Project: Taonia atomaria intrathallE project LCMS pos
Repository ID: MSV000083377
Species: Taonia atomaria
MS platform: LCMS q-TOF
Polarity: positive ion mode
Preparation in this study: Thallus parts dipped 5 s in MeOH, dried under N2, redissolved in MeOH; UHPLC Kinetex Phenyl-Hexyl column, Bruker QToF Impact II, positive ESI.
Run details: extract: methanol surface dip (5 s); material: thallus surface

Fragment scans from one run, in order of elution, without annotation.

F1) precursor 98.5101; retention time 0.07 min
strong (>30%): 97.007
medium (5-30%): 78.997 60.987

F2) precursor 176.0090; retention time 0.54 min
strong (>30%): 125.002 106.992 116.976 97.008 148.018
medium (5-30%): 78.997 130.008 120.023 152.998 88.981 97.968 143.013 158.002
weak (<5%): 72.986

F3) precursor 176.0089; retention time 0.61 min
strong (>30%): 125.003 106.992 116.976 97.008 148.019
medium (5-30%): 78.997 130.008 88.981 152.997 120.024 134.987 72.987 97.968 143.013

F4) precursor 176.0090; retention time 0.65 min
strong (>30%): 125.002 106.992 116.976 97.008 148.019
medium (5-30%): 78.997 110.008 130.007 120.023 128.019 176.013 97.969 88.982 143.013
weak (<5%): 146.030 152.997 158.003 131.975

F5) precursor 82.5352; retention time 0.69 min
strong (>30%): 80.034
medium (5-30%): 71.029 72.028 53.003 69.028 60.025 78.032
weak (<5%): 77.008 74.059

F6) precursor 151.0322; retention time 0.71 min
strong (>30%): 86.993 123.014 105.003 146.030 68.982 114.987
medium (5-30%): 128.019 110.008 118.034 132.998 82.014 100.025 125.011 124.015 87.993 106.004 88.991 141.051

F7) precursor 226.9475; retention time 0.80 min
strong (>30%): 90.977 62.982 104.992
medium (5-30%): 119.008 116.992 143.007 135.003 209.038 131.008 161.017
weak (<5%): 196.133 147.003

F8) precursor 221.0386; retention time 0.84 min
strong (>30%): 58.065 84.081 176.127 102.055 130.086 144.102 181.009
medium (5-30%): 205.070 69.033 126.056 120.987 85.029 87.043 84.044 157.012 73.028 104.992 61.028

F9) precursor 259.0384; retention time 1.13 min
strong (>30%): 229.032 199.021 243.047 84.046 155.033 128.950 241.031 139.000
medium (5-30%): 85.028 86.096 179.034 171.063 242.150 201.037 136.076 169.011 158.044 202.058

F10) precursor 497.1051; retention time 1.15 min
strong (>30%): 259.042 261.058
medium (5-30%): 260.046 262.062
weak (<5%): 229.033 199.021

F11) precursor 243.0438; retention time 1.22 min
strong (>30%): 241.154 205.068
medium (5-30%): 125.021 196.097 179.035 148.018 129.018 85.029 58.065 143.033 128.105 87.045 161.043 147.028 159.969 145.007 203.054
weak (<5%): 115.040

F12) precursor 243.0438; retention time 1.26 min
strong (>30%): 205.069 241.155
medium (5-30%): 179.033 243.047 125.021 203.055 57.033 129.017 141.016 159.025 167.029 195.967 134.038 143.032
weak (<5%): 177.955 183.026 209.043 151.017

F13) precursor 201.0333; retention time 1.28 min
strong (>30%): 69.033 125.002 83.049 85.028 106.991
medium (5-30%): 116.976 55.018 61.028 143.034 81.070 129.056 87.045 176.013 57.034 158.001 146.962 99.008 147.118

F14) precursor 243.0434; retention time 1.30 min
strong (>30%): 205.068 241.154
medium (5-30%): 125.021 179.035 243.046 83.061 201.039 141.959 58.065 86.096 129.018 203.052
weak (<5%): 45.033 132.066 115.039 227.049 120.027 118.942

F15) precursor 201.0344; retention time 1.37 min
strong (>30%): 69.033 106.992 125.002 85.029 83.049
medium (5-30%): 116.976 99.008 158.003 143.034 148.019 55.017 61.028 113.023 176.015 97.968 120.025 131.975 87.045

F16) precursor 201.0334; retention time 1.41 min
strong (>30%): 69.033 125.002 106.992 113.023 116.977
medium (5-30%): 83.049 99.007 85.028 57.033 158.004 55.017 87.044 176.014 97.969 148.018 61.028 147.117 113.962

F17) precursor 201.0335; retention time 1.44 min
strong (>30%): 125.002 69.033 116.976 106.992 176.012
medium (5-30%): 55.018 87.044 85.028 146.961 99.008 99.043 148.018 131.974 158.004 153.007 97.009 133.101 128.952

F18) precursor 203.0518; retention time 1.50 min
strong (>30%): 109.100 125.002 135.945 143.034 55.018 131.975 163.939 69.033 121.100 120.025 93.071 147.118 55.934 181.952 97.968 141.957 83.013 85.028

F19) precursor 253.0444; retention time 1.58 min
strong (>30%): 159.028 139.038 177.033 130.993 163.020
medium (5-30%): 167.011 189.033 187.017 75.045 85.028 219.052 171.022 149.002 131.034 165.053 251.062 163.037 160.032

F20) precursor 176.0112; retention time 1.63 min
strong (>30%): 125.002 106.992 116.976 97.008 148.018
medium (5-30%): 78.997 120.024 152.997 143.013 158.003 130.008 88.981
weak (<5%): 131.974 97.969 176.012 72.986

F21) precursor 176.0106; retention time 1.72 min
strong (>30%): 125.002 106.992 116.976 97.008 148.018
medium (5-30%): 78.997 120.024 152.998 176.014 88.981 158.002 130.008 143.012
weak (<5%): 72.986 63.002 134.986

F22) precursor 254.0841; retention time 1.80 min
strong (>30%): 159.028 219.050
medium (5-30%): 131.034 163.018 167.014 189.034 130.992 177.033 75.043 103.040 61.028 171.022 71.013 129.016 145.006 133.007 139.020 187.025

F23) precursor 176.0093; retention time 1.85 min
strong (>30%): 125.002 106.992 116.976 97.008 148.018
medium (5-30%): 78.997 120.023 130.007 152.998 63.002 88.981 143.013
weak (<5%): 158.002 131.973

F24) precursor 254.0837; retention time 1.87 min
strong (>30%): 159.028 219.050
medium (5-30%): 130.991 75.044 163.018 103.038 171.024 145.007 131.034 177.034 187.022 189.034 160.033 167.014 61.028 149.003 87.044 142.992

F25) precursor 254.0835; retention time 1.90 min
strong (>30%): 159.029 219.050
medium (5-30%): 103.039 167.013 130.991 189.034 171.022 145.008 75.043 149.002 177.034 131.033 163.018 187.020 81.034 195.912 212.964 220.053

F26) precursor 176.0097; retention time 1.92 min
strong (>30%): 125.002 106.992 116.976 97.008 148.018
medium (5-30%): 78.997 130.007 120.023 152.997 176.013 72.986
weak (<5%): 143.013 134.986 97.968

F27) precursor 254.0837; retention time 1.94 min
strong (>30%): 159.028 219.050
medium (5-30%): 103.039 171.023 131.034 149.002 189.034 71.013 167.015 75.044 145.008 177.036 130.992 163.019 187.017 172.019 213.923 133.100

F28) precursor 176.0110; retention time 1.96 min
strong (>30%): 125.002 106.992 116.976 97.008 148.018
medium (5-30%): 78.997 120.023 176.013 130.008 152.998 72.986 134.988 158.002
weak (<5%): 88.981

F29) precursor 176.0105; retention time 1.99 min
strong (>30%): 125.002 106.992 116.976 97.008 148.018
medium (5-30%): 78.997 176.013 130.008 152.997 88.982 72.986 143.013 120.024 158.002 134.986

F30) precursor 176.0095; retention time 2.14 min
strong (>30%): 125.002 106.992 116.976 97.008 148.018
medium (5-30%): 78.997 130.008 152.997 120.024 143.014
weak (<5%): 88.981 158.001 134.987 171.033

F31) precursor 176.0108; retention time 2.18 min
strong (>30%): 125.002 116.976 106.992 97.008 148.018
medium (5-30%): 78.997 120.024 130.008 158.003 176.013 88.981 152.998
weak (<5%): 143.013 134.987 72.986

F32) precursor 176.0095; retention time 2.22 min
strong (>30%): 106.992 125.002 116.976 97.008 148.019
medium (5-30%): 78.997 130.008 120.023 176.013 158.003 134.987 72.986 88.981 63.001 143.013
weak (<5%): 152.997

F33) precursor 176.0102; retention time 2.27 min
strong (>30%): 125.002 106.992 116.976 97.008 148.018 78.997
medium (5-30%): 176.014 152.998 72.986 97.968 120.023 130.008 158.003 134.986
weak (<5%): 143.013 88.982

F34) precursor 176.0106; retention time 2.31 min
strong (>30%): 125.002 106.992 116.976 97.008 148.019
medium (5-30%): 78.997 130.008 120.023 176.014 152.998
weak (<5%): 88.981

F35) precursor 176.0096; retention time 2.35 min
strong (>30%): 106.992 125.003 116.976 97.008 148.019
medium (5-30%): 78.997 120.023 158.003 130.007 88.981 152.998 143.013
weak (<5%): 134.986

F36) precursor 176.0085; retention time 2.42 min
strong (>30%): 125.002 106.992 116.976 97.008 148.018
medium (5-30%): 78.997 130.008 88.981 120.023 72.986 143.012 152.997
weak (<5%): 134.987 158.002 63.002

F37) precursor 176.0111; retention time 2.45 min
strong (>30%): 106.992 125.002 116.976 97.008 148.019
medium (5-30%): 78.997 130.008 120.024 72.986 152.998 176.013 134.987 88.981
weak (<5%): 158.003 143.012 63.002

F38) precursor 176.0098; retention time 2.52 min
strong (>30%): 125.002 106.992 116.976 97.008 148.018
medium (5-30%): 78.997 130.008 152.996 120.024 134.987 158.002 88.982
weak (<5%): 72.987 176.013 143.013

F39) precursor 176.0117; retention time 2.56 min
strong (>30%): 106.992 125.002 116.976 97.008 148.019
medium (5-30%): 78.997 120.023 130.008 152.998 88.981 143.013 176.014 134.987 72.986 158.003
weak (<5%): 63.002 131.974

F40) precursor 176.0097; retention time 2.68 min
strong (>30%): 125.002 106.992 116.976 97.008 148.018
medium (5-30%): 78.997 130.008 176.013 120.023 152.997 88.982
weak (<5%): 72.986 63.002

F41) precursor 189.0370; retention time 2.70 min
strong (>30%): 115.039 68.997
medium (5-30%): 127.039 138.991 143.034 47.050 173.010 139.018 167.013 149.002 116.043 162.034 121.007 120.981 130.992 131.962 149.024 84.959

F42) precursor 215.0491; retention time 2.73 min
strong (>30%): 106.992 176.013 158.003 116.976 125.003 84.960 148.018 97.008
medium (5-30%): 131.929 133.927 138.992 149.940 162.006 199.029 167.952 130.007 85.029 113.023

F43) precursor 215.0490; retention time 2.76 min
strong (>30%): 125.003 158.002 116.976 106.992 176.013 148.018
medium (5-30%): 131.930 84.960 97.008 162.007 138.992 115.038 143.998 139.001 130.009 53.001 125.986 85.028

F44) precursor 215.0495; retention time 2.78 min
strong (>30%): 158.004 125.002 116.976 176.013 106.992 84.960
medium (5-30%): 148.019 138.991 115.038 68.997 131.929 69.070 167.952 53.002 95.048 130.008 162.008 149.941

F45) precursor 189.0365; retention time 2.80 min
strong (>30%): 115.039 68.997
medium (5-30%): 127.038 84.960 138.992 173.008 143.033 139.020 116.042 67.017 130.992 167.950 167.013 149.023 47.049 75.044 162.007 90.904

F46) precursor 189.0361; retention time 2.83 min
strong (>30%): 115.039 68.997
medium (5-30%): 139.018 67.018 84.959 143.034 167.014 47.049 127.039 138.991 173.008 116.966 154.999 116.043 132.003 121.007 150.014
weak (<5%): 102.996

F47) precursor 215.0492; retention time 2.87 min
strong (>30%): 125.003 158.003 106.992 116.976 176.014 148.018 138.992 84.959
medium (5-30%): 149.942 131.929 162.008 167.014 133.927 151.937 143.014 97.008 68.997 134.988

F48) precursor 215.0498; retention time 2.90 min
strong (>30%): 158.003 176.014 116.976 125.002 106.992 84.959 148.019
medium (5-30%): 138.992 125.987 97.007 78.997 68.997 130.009 102.971 169.949 167.953 101.026 162.008

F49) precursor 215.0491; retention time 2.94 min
strong (>30%): 125.002 176.014 158.002 106.992 84.959 116.976
medium (5-30%): 148.019 138.991 167.951 130.008 162.006 131.930 78.997 90.903 125.987 141.001 115.039 190.967

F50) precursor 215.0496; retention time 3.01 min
strong (>30%): 106.992 125.002 116.976 158.002 176.013 148.018 84.959
medium (5-30%): 131.930 138.991 167.949 152.996 167.972 61.029 139.018 162.007 149.939 174.940 97.008

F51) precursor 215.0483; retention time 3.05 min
strong (>30%): 158.002 176.013 116.976 106.992 125.003 148.018 84.960 138.991
medium (5-30%): 162.007 167.950 97.008 131.931 149.941 125.987 133.926 168.974 184.969 194.025

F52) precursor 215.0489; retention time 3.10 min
strong (>30%): 158.003 106.992 125.002 116.976 176.014 84.959 148.019
medium (5-30%): 138.992 166.029 162.006 143.998 97.007 134.988 133.010 125.986 88.955 131.927 88.982

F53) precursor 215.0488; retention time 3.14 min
strong (>30%): 125.002 158.003 106.991 116.976 176.013
medium (5-30%): 97.008 131.930 84.960 148.018 138.992 78.997 162.009 113.023 167.971 167.952 134.986 125.963 149.941

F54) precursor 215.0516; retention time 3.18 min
strong (>30%): 176.014 106.992 158.003 125.002 116.977
medium (5-30%): 162.007 84.959 131.930 138.992 97.008 148.022 167.952 128.951 185.027 68.995 162.033 134.987 211.016

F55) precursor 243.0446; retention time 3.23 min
strong (>30%): 184.969
medium (5-30%): 166.959 207.987 202.978 85.029 177.955 174.983 167.957 141.017 146.960 127.040 69.033 87.044 109.102 152.004 185.968 159.971 200.999

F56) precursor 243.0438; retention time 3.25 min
strong (>30%): 184.969 166.959
medium (5-30%): 202.980 207.986 195.966 85.029 182.982 118.942 130.012 154.964 57.068 145.100 114.947 148.020 166.988 178.972 55.018 143.033

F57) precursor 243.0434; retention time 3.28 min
strong (>30%): 184.970 166.959
medium (5-30%): 207.985 202.981 195.967 154.965 131.973 147.117 138.959 225.996 67.053 218.963 190.952 128.939 174.987 143.033 107.086 132.006

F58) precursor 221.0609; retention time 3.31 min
strong (>30%): 73.028 87.044 55.017 71.012 184.969 97.968 159.969 131.975 103.039 159.030
medium (5-30%): 75.044 148.018 88.047 166.958 151.017 135.117 141.958 61.027

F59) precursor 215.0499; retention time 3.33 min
strong (>30%): 176.014 158.003 116.977 125.003 106.992 84.960 148.019
medium (5-30%): 97.007 139.018 138.992 113.024 143.015 131.930 167.951 190.028 120.981 77.040 149.941

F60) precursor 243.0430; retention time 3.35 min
strong (>30%): 184.969 166.959
medium (5-30%): 174.985 195.966 81.071 185.969 136.952 202.980 154.963 161.003 89.022 95.085 159.945 181.053 138.963 148.014 169.002 227.055
